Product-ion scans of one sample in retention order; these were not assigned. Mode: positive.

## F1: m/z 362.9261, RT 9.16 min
226.950/100
158.962/28
90.976/21
105.037/19
130.917/17
228.957/17
159.978/17
276.999/16
227.955/15
360.333/15
294.930/12
295.101/12
361.331/12
361.199/12

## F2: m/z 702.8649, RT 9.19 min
430.912/100
226.947/65
158.963/54
498.911/49
690.051/41
688.249/39
375.246/37
566.879/34
599.299/34
224.933/33
431.917/33
156.939/32
699.968/32
289.130/31

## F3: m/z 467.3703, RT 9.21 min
467.369/100
362.391/28
430.908/27
465.234/27
240.142/26
465.355/25
330.025/24
161.012/23
310.911/20
333.149/20
465.269/20
465.161/14
240.164/12

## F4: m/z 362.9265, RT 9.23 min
158.964/100
226.950/90
293.172/19
303.239/19
195.975/17
356.020/17
360.320/15
295.080/13
361.331/12
154.099/12
264.065/8
252.911/6

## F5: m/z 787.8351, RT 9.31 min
430.921/100
106.949/56
771.054/44
784.498/43
753.268/42
158.043/39
784.004/35
785.368/35
362.926/34
773.986/33
768.111/32
184.882/32
505.462/32
337.037/31

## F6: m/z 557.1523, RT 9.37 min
557.151/100
226.953/9
218.914/8
420.889/7
465.973/6
395.063/6
554.199/5
249.192/5
555.224/5
555.273/5
235.819/5
270.983/5
216.898/5
201.796/5

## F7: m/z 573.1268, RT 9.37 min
573.122/100
236.131/32
365.927/29
552.462/29
159.111/28
553.604/26
320.869/24
442.353/24
362.929/19
366.944/18
551.321/17
509.236/16
569.826/16
548.274/14

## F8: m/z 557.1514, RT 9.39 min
557.150/100
498.900/10
395.359/9
316.385/9
284.928/8
413.142/8
337.113/8
267.023/8
208.098/7
321.343/7
502.877/7
554.442/7
488.903/7
420.897/6

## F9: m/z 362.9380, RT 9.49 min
226.950/100
158.966/14
140.154/13
86.966/11
163.074/10
223.085/9
294.935/9
361.240/9
361.368/9
342.300/8
217.035/8
283.110/7
147.817/7
250.888/6

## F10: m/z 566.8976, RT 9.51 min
430.909/100
226.949/86
158.965/49
431.920/32
566.892/28
362.927/25
498.897/20
210.093/15
565.342/14
295.948/12
309.117/12
522.613/12
564.366/12
145.840/12

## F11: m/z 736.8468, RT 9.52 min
226.949/100
566.884/88
362.923/56
723.077/56
684.534/52
590.042/51
618.318/47
712.455/46
508.989/42
689.799/41
734.686/40
591.716/39
437.115/37
715.955/37

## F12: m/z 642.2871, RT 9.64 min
640.446/100
617.195/54
338.218/46
278.179/44
362.959/44
640.120/44
430.912/42
639.798/40
255.236/38
639.405/37
312.281/36
474.744/34
158.960/32
226.946/32

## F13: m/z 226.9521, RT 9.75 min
158.964/100
143.955/25
226.949/24
90.976/23
209.105/23
139.117/20
225.196/18
209.068/13
159.971/9
158.996/3

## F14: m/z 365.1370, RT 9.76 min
365.136/100
226.951/64
158.965/57
363.176/52
90.978/24
205.843/21
363.214/21
363.150/20
291.107/19
228.972/19
294.940/18
353.988/18
215.225/17
179.182/15

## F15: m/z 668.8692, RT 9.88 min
226.951/100
430.921/34
666.969/30
128.947/25
328.158/25
457.151/24
633.329/24
650.195/24
283.257/22
333.147/22
464.161/22
531.821/22
122.071/20
158.964/19

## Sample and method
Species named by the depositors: Homo sapiens
Mass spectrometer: maXis
Study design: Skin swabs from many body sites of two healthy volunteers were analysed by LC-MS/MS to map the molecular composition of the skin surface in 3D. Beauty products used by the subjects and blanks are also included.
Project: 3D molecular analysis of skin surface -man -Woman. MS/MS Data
